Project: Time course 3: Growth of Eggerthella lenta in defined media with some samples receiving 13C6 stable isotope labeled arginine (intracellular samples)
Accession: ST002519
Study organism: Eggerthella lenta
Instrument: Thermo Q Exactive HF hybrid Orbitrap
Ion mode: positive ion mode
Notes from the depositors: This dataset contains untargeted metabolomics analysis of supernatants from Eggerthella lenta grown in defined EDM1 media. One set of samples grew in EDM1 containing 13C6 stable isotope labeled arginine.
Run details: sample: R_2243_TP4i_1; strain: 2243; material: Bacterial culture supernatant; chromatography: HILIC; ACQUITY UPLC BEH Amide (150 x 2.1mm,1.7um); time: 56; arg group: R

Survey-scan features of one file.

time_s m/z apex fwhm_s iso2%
379 194.159 4.1e4 10 -
380 130.159 9.5e4 32 -
380 152.048 8.1e4 59 -
380 196.153 6.7e4 9 -
380 223.054 4.2e4 18 -
381 74.108 8.0e4 14 -
381 136.097 4.7e5 5 -
381 86.060 2.8e5 3 -
381 198.177 2.6e5 5 -
381 85.076 2.4e5 41 -
381 106.086 1.5e5 4 -
381 253.128 1.3e5 5 -
381 239.139 1.2e5 4 -
381 298.186 9.2e4 4 -
381 146.118 5.0e4 5 -
382 270.155 1.8e5 5 -
382 214.151 1.3e5 6 -
382 200.176 6.7e4 3 -
382 158.020 5.7e4 9 -
383 173.129 9.8e4 4 -
383 158.035 4.2e4 5 -
384 86.060 2.7e5 5 -
384 60.045 2.7e5 6 -
384 214.119 9.3e4 5 -
384 226.192 5.3e4 33 -
384 73.076 4.2e5 3 -
384 106.086 2.1e5 14 -
384 196.180 1.6e5 5 -
384 184.181 8.4e4 30 -
384 78.042 5.5e4 4 -
385 214.050 6.0e4 6 -
386 213.207 8.0e4 12 -
386 70.065 3.9e5 2 -
386 165.125 7.3e4 4 -
387 77.039 6.8e5 30 -
387 196.159 1.8e5 27 -
387 170.027 1.5e5 4 -
387 216.081 1.0e5 3 -
387 159.149 5.5e4 25 -
387 197.168 7.5e4 22 -
387 200.074 4.7e4 18 -
388 209.128 8.5e4 4 -
388 60.058 6.2e4 17 -
388 233.122 5.4e4 12 -
388 64.016 4.2e4 16 -
389 90.055 3.5e5 4 -
389 60.056 2.9e5 5 -
389 196.187 5.9e4 5 -
389 76.039 5.5e4 15 -
389 73.076 4.4e5 6 -
389 180.102 2.1e5 4 -
390 60.045 2.6e5 4 -
390 196.121 6.6e4 14 -
391 214.115 1.1e5 8 -
391 74.108 6.8e4 4 -
391 118.067 5.8e4 23 -
391 198.196 5.6e4 7 -
392 92.037 2.2e5 8 -
392 145.170 2.1e5 21 -
392 120.104 1.9e5 19 -
392 89.107 4.2e4 24 -
392 146.118 3.0e5 4 -
392 198.177 2.4e5 18 -
392 156.150 6.5e4 37 -
392 78.042 4.9e4 8 -
392 220.170 4.7e4 25 -
392 198.124 4.6e4 6 -
393 128.118 5.0e5 31 -
393 70.065 4.9e5 11 -
393 85.076 2.4e5 11 -
393 76.076 9.2e4 3 -
393 214.049 7.9e4 8 -
393 214.133 6.4e4 14 -
393 196.220 6.0e4 42 -
393 214.212 4.3e4 12 -
394 88.076 2.1e5 3 -
395 214.147 3.5e5 20 -
395 214.030 2.7e5 4 -
395 95.049 2.1e5 103 -
395 214.064 1.4e5 19 -
395 214.119 1.2e5 13 -
395 231.103 6.3e4 32 -
395 196.118 5.2e4 18 -
395 158.019 4.6e4 17 -
395 159.026 4.4e4 6 -
396 157.109 6.1e5 3 -
396 90.055 3.5e5 43 -
396 214.070 3.2e5 17 -
396 214.151 2.0e5 4 -
396 166.108 1.6e5 8 -
396 190.119 8.4e4 3 -
396 262.111 8.4e4 3 -
396 184.933 7.4e4 3 -
396 231.130 5.9e4 6 -
396 144.113 4.4e4 34 -
396 713.068 1.4e5 6 -
396 711.071 1.1e5 6 -
396 717.063 5.5e4 6 -
396 196.153 5.1e4 7 -
396 195.123 4.8e4 4 -
